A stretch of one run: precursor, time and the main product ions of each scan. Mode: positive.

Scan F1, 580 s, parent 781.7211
M/Z	Rel. Int.
779.0032	8.4
746.6254	66.6
722.4815	20.0
598.5401	9.6
598.4911	10.3
578.5281	6.3
564.4974	13.3
563.5010	10.5
541.5402	7.0
537.4816	6.9
522.4617	12.0
521.4454	8.1
520.4354	6.8
507.4268	7.6
483.4352	9.1
475.3229	17.1
184.0751	8.4
59.0636	100.0

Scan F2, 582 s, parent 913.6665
M/Z	Rel. Int.
896.7341	29.2
847.6686	1.1
616.4968	2.8
615.4932	1.6
614.4838	3.5
613.4764	2.0
602.5193	100.0
601.5150	50.4
600.5031	8.5
599.4985	4.0
88.1130	5.0
88.0760	4.2

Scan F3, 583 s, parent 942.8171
M/Z	Rel. Int.
925.7220	50.0
907.7105	4.7
649.5183	3.5
647.4992	22.6
645.4849	27.7
643.4666	3.6
623.5002	100.0
621.4847	98.8
597.4839	44.1
339.2894	3.9
337.2732	23.2
335.2581	3.6
287.2365	5.5
285.2213	5.9
269.2255	6.0
267.2108	5.1
203.1795	5.9
201.1626	5.0

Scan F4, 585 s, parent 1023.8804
M/Z	Rel. Int.
1023.8754	100.0
1005.8905	9.4
974.7618	0.7
964.6443	0.7
963.6909	1.0
924.7283	2.1
923.7197	1.2
873.6918	1.9
771.6645	0.6
741.6369	1.2
682.5475	0.7
605.6026	0.7
604.5923	0.9
446.3674	3.3
445.3610	3.0
430.3732	0.8
307.2983	0.8
184.0727	12.3

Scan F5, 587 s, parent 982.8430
M/Z	Rel. Int.
965.7261	5.0
950.7590	1.5
924.7070	8.8
905.7156	1.4
900.7082	100.0
899.7075	3.7
899.6865	4.2
897.7268	1.6
897.6880	7.6
883.7921	1.4
847.6859	2.1
824.6650	1.4
798.6661	2.7
445.3623	1.8
416.3641	1.8
100.1136	2.1
88.1127	6.9
88.0758	2.3

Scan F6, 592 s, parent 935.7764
M/Z	Rel. Int.
935.7742	100.0
932.8637	0.5
918.8484	0.6
918.7935	0.7
900.7598	0.5
900.7249	1.5
900.6922	0.9
899.6542	0.6
891.6993	0.8
876.6077	0.5
875.6532	0.5
875.5901	0.7
858.7065	0.6
850.6962	16.7
849.6679	0.5
600.4832	0.5
59.0635	4.0

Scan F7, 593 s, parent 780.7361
M/Z	Rel. Int.
778.2079	2.4
763.6703	4.2
745.6252	3.4
591.5309	10.5
577.5168	23.3
563.5017	100.0
549.4866	16.8
537.4863	13.9
535.4709	48.7
523.4719	6.0
521.4550	81.6
509.4535	31.8
507.4399	88.3
495.4400	43.6
493.4231	17.6
481.4239	94.8
479.4099	2.8
467.4155	2.2

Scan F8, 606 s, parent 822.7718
M/Z	Rel. Int.
605.5424	15.7
604.5387	8.9
579.5204	22.9
578.5174	17.5
577.5085	81.2
576.5044	59.0
575.5020	15.5
551.4931	27.8
550.4890	23.9
549.4777	100.0
548.4745	78.4
547.4719	24.2
525.4774	73.7
524.4738	79.1
523.4651	58.6
522.4588	29.7
521.4507	16.0
520.4442	7.9

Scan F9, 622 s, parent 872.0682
M/Z	Rel. Int.
855.7350	63.8
854.8335	72.3
853.8657	19.1
614.6215	27.0
602.4998	16.1
601.5042	21.4
600.5076	23.2
599.4930	16.0
598.4784	16.0
588.5939	74.1
577.5316	61.2
576.4979	41.9
575.4990	48.8
574.5932	47.1
574.5072	62.7
572.5632	100.0
264.2637	33.1
262.2472	24.7

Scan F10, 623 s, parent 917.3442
M/Z	Rel. Int.
917.3400	100.0
914.4133	1.2
614.8928	9.0
613.8895	66.2
612.8822	91.5
611.8772	14.3

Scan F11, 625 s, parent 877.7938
M/Z	Rel. Int.
877.7900	100.0
860.7678	4.7
842.7535	0.9
606.5445	2.2
605.5386	2.2
604.5264	14.9
603.5225	14.2
602.5173	6.5
601.5193	1.5
582.5405	1.0
581.5376	1.3
580.5264	11.2
579.5218	14.4
578.5143	17.7
577.5078	15.5
576.5007	8.5
575.4996	3.2
553.5061	0.8

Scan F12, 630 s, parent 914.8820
M/Z	Rel. Int.
897.7880	38.4
896.8807	6.3
879.7701	5.0
641.5484	6.3
634.6479	5.7
632.6323	4.1
629.5503	9.9
627.5339	22.0
617.5478	77.9
615.5342	100.0
613.5186	4.4
603.5351	16.6
601.5179	62.0
599.5059	7.6
591.5306	16.1
589.5194	13.5
587.5027	5.1
577.5194	3.4

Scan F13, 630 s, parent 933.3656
M/Z	Rel. Int.
933.3709	22.1
628.9026	6.1
101.1170	7.0
100.1131	100.0
83.0871	6.5
74.0986	8.9

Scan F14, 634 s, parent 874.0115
M/Z	Rel. Int.
856.8393	24.4
856.7682	22.5
856.7349	19.4
602.5130	13.8
601.5027	7.3
600.5024	65.5
599.4991	28.6
578.5275	11.1
577.5351	9.1
577.5121	6.5
576.5056	100.0
575.5260	13.0
575.5004	28.2
574.5881	14.3
574.4866	23.5
573.4767	9.8
369.3543	18.9
263.2396	6.6

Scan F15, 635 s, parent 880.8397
M/Z	Rel. Int.
863.7776	6.0
608.5625	4.9
607.5455	49.8
606.5432	69.6
605.5404	49.5
604.5323	13.7
603.5292	11.4
583.5470	11.3
582.5445	17.4
581.5330	61.1
580.5265	100.0
579.5236	86.5
578.5212	50.4
577.5136	26.4
576.5029	6.7
575.4951	8.1
551.4874	6.0
550.4838	6.1

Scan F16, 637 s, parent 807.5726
M/Z	Rel. Int.
807.5709	64.5
748.5781	2.5
748.5273	1.9
747.5583	100.0
380.2262	1.8
379.2141	10.4
370.3520	1.2
369.3521	20.5
319.1953	20.2
184.0726	6.5
161.1320	1.2
135.1183	1.3

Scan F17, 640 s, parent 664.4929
M/Z	Rel. Int.
647.5493	3.1
647.4640	1.5
629.5349	17.2
608.3914	4.5
496.2569	2.1
495.2799	1.3
377.2463	2.0
369.3891	1.6
369.3512	100.0
367.3474	2.1
367.3316	1.7
287.2776	2.8
243.2166	1.2
233.2250	4.5
215.1751	1.2
161.1319	1.6
147.1169	3.4
133.0886	1.3

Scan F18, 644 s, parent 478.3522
M/Z	Rel. Int.
478.3466	6.6
461.2870	2.9
391.2784	1.5
337.2685	2.8
116.1431	1.3
88.1140	100.0
88.0773	13.7

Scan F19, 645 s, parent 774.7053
M/Z	Rel. Int.
774.7127	100.0
345.2142	2.1
184.0721	5.7
101.1240	0.5
100.1127	24.4
83.0896	2.2

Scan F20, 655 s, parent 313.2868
M/Z	Rel. Int.
313.2857	22.9
296.1903	3.6
269.0388	5.2
226.1463	2.4
214.1691	3.1
212.1343	2.3
212.1045	3.1
205.0860	24.6
203.1722	3.4
149.0233	100.0
143.0493	2.5
121.0238	2.9
116.1408	3.1
102.1277	5.6
100.1164	3.9
91.0558	71.5
88.1126	3.5
65.0381	2.8

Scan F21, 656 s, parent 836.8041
M/Z	Rel. Int.
836.7945	98.1
819.8038	5.7
819.7748	19.1
777.6033	3.2
777.5739	3.4
776.5909	8.5
653.6077	5.2
591.5795	2.4
591.5526	3.4
577.5217	24.0
565.5535	15.2
563.5401	100.0
551.5017	5.0
549.4684	4.7
537.5182	70.3
535.4996	5.3
184.0721	11.3
88.1122	2.1

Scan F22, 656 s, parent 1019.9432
M/Z	Rel. Int.
1019.9492	100.0
937.8174	8.6
885.7764	1.0
737.6914	3.2
731.6747	0.9
651.6110	0.7
370.3540	0.6
369.3518	32.4
243.2122	0.6
161.1327	0.6

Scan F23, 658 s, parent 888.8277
M/Z	Rel. Int.
888.8148	100.0
871.8119	9.5
871.7451	0.8
645.6279	0.9
643.6014	2.0
617.5878	5.1
615.5713	10.7
603.5316	2.9
601.5176	10.0
593.5869	2.2
591.5701	36.8
589.5547	34.1
587.5413	3.4
577.5327	0.8
575.5045	1.2
573.4845	1.4
565.5562	2.6
563.5372	0.9

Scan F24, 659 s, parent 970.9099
M/Z	Rel. Int.
953.8488	30.5
935.8377	3.8
912.8023	33.2
845.5460	2.8
699.6208	3.4
697.6024	3.7
675.6271	9.1
673.6086	100.0
672.5878	3.5
671.5942	52.0
670.5870	2.9
647.5933	2.7
603.5266	13.1
602.5192	4.8
601.5168	36.7
599.5023	40.2
573.4895	2.5

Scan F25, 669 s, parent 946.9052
M/Z	Rel. Int.
929.8525	5.8
687.6270	6.9
675.6249	12.4
673.6110	100.0
661.6166	4.8
659.5936	7.9
649.6083	90.9
647.5955	60.2
645.5802	24.1
605.5502	11.3
603.5315	14.2
589.5114	10.6
577.5164	34.3
575.5024	57.4
561.4852	7.0
547.4665	5.2
100.1125	5.7

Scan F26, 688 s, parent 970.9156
M/Z	Rel. Int.
953.8803	46.9
905.6442	5.6
845.5358	8.3
699.6597	4.6
697.6490	11.3
697.6177	4.2
673.6470	100.0
671.6301	78.6
669.6128	4.1
647.6321	7.2
645.6124	3.5
601.5198	13.3
599.4980	6.8
577.5161	4.9
369.3481	9.0

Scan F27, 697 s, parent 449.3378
M/Z	Rel. Int.
449.3392	100.0
407.1964	1.2
407.1765	0.6
366.2191	1.6
366.1966	2.0
366.1736	2.0
350.3596	0.8
350.3383	5.7
350.1854	2.2
348.2109	0.8
345.0144	0.6
127.0846	0.5
100.1114	1.3
88.1143	1.6
84.0825	1.3
59.0634	49.6

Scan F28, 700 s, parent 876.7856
M/Z	Rel. Int.
876.7978	100.0
859.7682	1.9
605.5441	0.7
603.5328	29.2
602.5195	2.4
601.5143	0.7
579.5284	3.3
578.5264	2.3
577.5156	54.0
576.5070	3.0
575.5024	1.9
265.2527	0.7
184.0731	0.6

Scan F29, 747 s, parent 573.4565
M/Z	Rel. Int.
573.4622	100.0
513.2302	1.0
513.1780	6.3
474.2690	2.8
453.1849	4.1
335.1262	1.2
261.1140	4.0
253.9890	2.6
183.1840	2.2
100.1160	0.6
59.0630	25.4

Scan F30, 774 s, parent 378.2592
M/Z	Rel. Int.
378.2645	31.2
319.1828	1.9
317.9879	2.0
295.2133	2.1
295.1771	5.7
295.1381	3.3
279.0932	100.0
257.9669	9.1
257.9252	1.9
256.9655	7.1
255.9799	2.2
201.0469	10.7
196.1080	1.9
105.0303	2.0
100.1134	20.7
88.1120	2.8
84.0831	2.2
83.0865	2.8

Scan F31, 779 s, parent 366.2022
M/Z	Rel. Int.
366.2000	46.4
349.2429	1.3
331.9520	1.3
331.2540	2.0
324.1928	2.8
314.9287	1.3
283.1446	1.3
282.1786	3.4
279.0927	100.0
265.1273	1.7
263.0204	1.3
223.1087	5.0
201.0462	11.9
181.0643	1.6
100.1145	2.2
88.1135	41.1
88.0775	2.8

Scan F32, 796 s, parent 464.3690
M/Z	Rel. Int.
464.3739	100.0
447.1115	12.2
431.0891	5.4
429.0868	3.6
381.2120	2.7
377.2554	1.3
377.2197	1.3
365.2244	2.4
363.2010	1.7
343.0160	6.1
326.9839	1.6
223.0634	1.6
149.0242	1.6
147.0652	1.2
102.1288	1.4
100.1124	1.7
88.1141	3.1
74.0986	73.1

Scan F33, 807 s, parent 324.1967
M/Z	Rel. Int.
324.1938	100.0
307.2592	9.6
307.1792	12.1
307.1343	9.1
306.2188	10.8
289.1958	10.1
282.1804	35.1
279.0903	13.5
263.9866	27.8
241.1215	8.8
240.1389	16.2
238.9297	10.6
223.1057	49.3
222.1183	12.7
181.0616	24.3
139.0104	10.6
100.1132	14.2
88.1145	17.8

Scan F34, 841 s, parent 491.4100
M/Z	Rel. Int.
489.8320	1.5
392.2857	6.4
391.2839	2.0
283.0943	1.2
167.0347	1.3
150.0270	1.1
149.0232	3.3
101.1154	30.0
100.1126	100.0
84.0900	1.3
83.0871	7.4
55.0579	2.0

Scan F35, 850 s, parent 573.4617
M/Z	Rel. Int.
573.4665	100.0
538.3350	1.7
522.3123	2.9
513.2510	4.9
513.1907	3.1
513.1613	2.4
474.2596	2.0
453.2428	1.7
453.1863	4.0
437.2142	1.5
415.2828	2.8
414.2796	1.5
261.1125	3.5
252.9777	2.6
183.1906	1.5
100.1126	1.8
88.1147	1.7
59.0637	30.7

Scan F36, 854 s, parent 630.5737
M/Z	Rel. Int.
630.5811	100.0
613.4681	0.9
570.3148	7.9
570.2880	3.8
552.3027	4.8
531.4103	3.3
531.3906	0.6
414.2694	1.1
240.0932	0.8
100.1131	28.3
88.1139	1.0
83.0880	1.4

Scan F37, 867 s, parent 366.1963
M/Z	Rel. Int.
331.9501	2.9
324.1977	3.3
314.9211	2.1
296.9143	2.5
283.1810	1.3
283.1388	1.2
282.1775	2.3
279.0934	100.0
267.1378	1.2
265.1266	1.5
263.0173	2.5
223.1069	4.8
201.0458	11.1
181.0583	2.4
127.0869	1.7
100.1125	2.7
88.1133	35.5
88.0773	3.4

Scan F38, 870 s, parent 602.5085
M/Z	Rel. Int.
555.2578	3.0
525.2183	9.7
507.1696	8.6
100.1140	4.2
88.1133	100.0
88.0767	50.4

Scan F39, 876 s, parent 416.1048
M/Z	Rel. Int.
416.1078	51.1
380.9124	5.0
355.9884	2.6
330.9649	1.2
311.9339	1.8
286.9888	2.3
231.9435	1.8
128.9535	5.6
100.1109	2.0
88.1134	100.0
88.0765	16.0

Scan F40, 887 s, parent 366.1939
M/Z	Rel. Int.
366.1984	36.4
331.9563	1.9
324.1957	1.0
283.1788	1.4
282.1827	3.1
279.0933	100.0
278.2193	1.0
265.1292	1.4
263.0187	2.3
223.1103	4.4
201.0470	12.6
181.0633	1.6
139.0137	1.1
100.1116	1.9
88.1135	33.2
88.0786	1.9

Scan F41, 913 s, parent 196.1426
M/Z	Rel. Int.
196.1446	78.9
179.1022	4.9
154.9773	100.0
154.0975	29.6
154.0620	3.1
141.9589	2.5
137.1074	4.1
121.0829	1.3
113.9511	97.7
112.0506	27.4
109.0404	1.2
84.0861	1.1
73.0300	2.3
71.9419	7.7
69.9624	13.9
54.9411	3.2

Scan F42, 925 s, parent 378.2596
M/Z	Rel. Int.
378.2629	26.4
318.0201	1.9
317.9674	2.2
297.0076	2.1
295.2138	2.9
295.1785	4.9
279.0931	100.0
257.9708	10.5
256.9658	7.4
255.9805	1.7
231.0203	1.7
201.0466	9.6
149.0231	1.8
105.0262	1.6
100.1128	24.2
88.1120	2.0
84.0812	3.0
83.0869	2.7

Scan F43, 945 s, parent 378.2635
M/Z	Rel. Int.
378.2628	23.3
343.2386	1.1
336.1878	1.9
318.0370	3.0
297.0096	1.2
295.2122	1.6
295.1773	4.4
279.0931	100.0
257.9667	8.0
257.9306	1.2
256.9638	7.9
255.9821	1.5
201.0465	10.6
149.0200	1.1
100.1129	20.8
88.1136	2.1
84.0818	1.0
83.0868	1.8

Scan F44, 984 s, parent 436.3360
M/Z	Rel. Int.
436.3404	100.0
419.3135	6.3
391.2844	42.0
375.9698	3.7
353.2126	7.9
353.1935	7.9
348.0292	7.9
279.1594	6.7
271.9760	6.0
263.0509	10.2
256.9611	4.3
187.0681	5.0
167.0352	7.4
149.0237	51.4
127.0889	3.9
100.1126	6.5
88.1143	6.7
84.0837	4.6

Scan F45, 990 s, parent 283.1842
M/Z	Rel. Int.
264.9538	18.2
241.1565	17.4
241.1254	19.5
227.0855	33.8
223.1035	26.1
223.0454	18.7
223.0060	15.3
222.9608	28.1
196.1455	45.2
183.1164	15.6
181.9795	16.5
180.9767	22.2
171.0220	47.0
163.0264	42.9
162.9875	31.1
114.9611	100.0
102.9690	62.5
88.1124	15.2

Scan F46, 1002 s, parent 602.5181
M/Z	Rel. Int.
555.2652	3.0
537.2591	7.8
525.2145	7.0
272.9381	2.1
100.1130	3.4
88.1132	100.0
88.0764	39.4

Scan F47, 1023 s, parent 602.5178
M/Z	Rel. Int.
537.2625	2.3
537.2473	3.8
525.2144	9.7
507.1547	3.3
413.2574	2.6
100.1134	2.8
88.1133	100.0
88.0771	43.5

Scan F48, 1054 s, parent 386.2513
M/Z	Rel. Int.
369.3515	11.6
369.2127	17.5
369.1849	20.4
369.1287	69.8
342.0038	19.6
327.0769	23.3
326.0251	10.9
325.9557	21.9
323.9336	10.9
301.2162	7.9
245.1450	7.1
238.0080	9.4
128.9535	13.8
102.1289	16.8
100.1136	100.0
88.1132	76.8
74.0989	94.5
59.0618	8.1

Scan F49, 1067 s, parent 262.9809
M/Z	Rel. Int.
262.9815	100.0
204.9825	3.3
204.9384	5.2
203.1124	20.3
203.0767	11.7
203.0327	7.2
181.0142	4.1
180.9775	9.9
164.9236	3.1
143.0553	25.1
143.0173	7.8
142.9774	7.4
132.1382	6.8
105.0307	3.8
104.9929	39.8
101.9508	7.9
101.0102	11.2
82.9985	9.6

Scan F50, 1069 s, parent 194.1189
M/Z	Rel. Int.
194.1174	100.0
177.0609	0.8
166.1353	0.9
153.0254	1.2
152.1201	1.4
152.0847	1.0
152.0729	0.6
135.0901	2.6
135.0445	48.3
134.0588	0.9
110.0722	1.6
107.0494	24.9
89.0404	1.1
79.0579	2.1
77.0410	4.4
59.0639	1.0
58.0683	3.4

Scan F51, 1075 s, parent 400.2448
M/Z	Rel. Int.
339.9485	13.1
313.2722	16.7
100.1139	11.8
88.1131	100.0
88.0771	93.8
83.0915	10.8
74.1041	6.1
74.0972	4.1

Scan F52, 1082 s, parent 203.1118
M/Z	Rel. Int.
203.1096	47.0
187.1236	2.0
170.1075	9.6
162.0350	12.5
162.0036	9.4
151.0745	7.3
143.0542	100.0
143.0184	28.8
142.9821	3.5
142.9391	5.3
128.9534	14.0
120.9384	3.2
101.9731	4.5
101.9493	11.9
101.0402	7.4
101.0089	72.2
98.0962	2.9
82.9993	73.9

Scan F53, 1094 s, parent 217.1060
M/Z	Rel. Int.
217.1036	83.3
175.9851	10.4
174.9415	8.3
173.0816	15.2
158.9969	4.7
158.0115	31.0
157.0155	41.1
156.9640	3.9
156.9268	6.3
155.0745	9.7
118.0874	23.1
115.9643	5.0
114.9179	16.4
111.0437	8.9
98.9763	100.0
88.1111	4.1
88.0777	4.7
54.9884	5.6

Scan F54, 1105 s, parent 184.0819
M/Z	Rel. Int.
184.0829	34.7
143.0534	45.1
143.0229	19.8
142.0973	9.3
142.0514	9.3
127.0912	5.6
125.1100	5.6
124.0247	57.3
101.9487	9.4
101.1236	5.0
101.1085	27.9
101.0692	2.5
101.0082	50.1
100.0925	2.5
100.0516	5.0
84.0826	15.4
82.9980	100.0
59.0633	9.1

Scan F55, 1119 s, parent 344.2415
M/Z	Rel. Int.
327.1999	4.1
327.0776	100.0
327.0074	24.2
283.9749	1.0
251.0459	3.8
251.0002	10.5
242.9494	2.0
233.0366	2.9
229.1020	1.1
228.0922	1.7
215.0247	5.9
198.9760	1.6
174.9923	9.8
168.0569	1.1
153.0713	2.9
152.0612	3.4
100.1129	2.4
98.9848	12.4

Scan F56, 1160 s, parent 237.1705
M/Z	Rel. Int.
237.1702	55.1
219.0910	14.8
219.0538	14.8
219.0171	3.8
195.9198	2.9
195.1208	11.2
195.0795	4.9
177.0678	3.9
159.0677	3.9
159.0327	49.6
158.9962	55.2
157.0517	3.6
153.0720	7.0
116.9870	3.1
99.0131	4.3
98.9762	100.0
88.1128	7.3
84.0825	3.3

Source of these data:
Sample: method: reversed-phase LC-MS, positive mode, QTOF; run type: pooled QC
Project: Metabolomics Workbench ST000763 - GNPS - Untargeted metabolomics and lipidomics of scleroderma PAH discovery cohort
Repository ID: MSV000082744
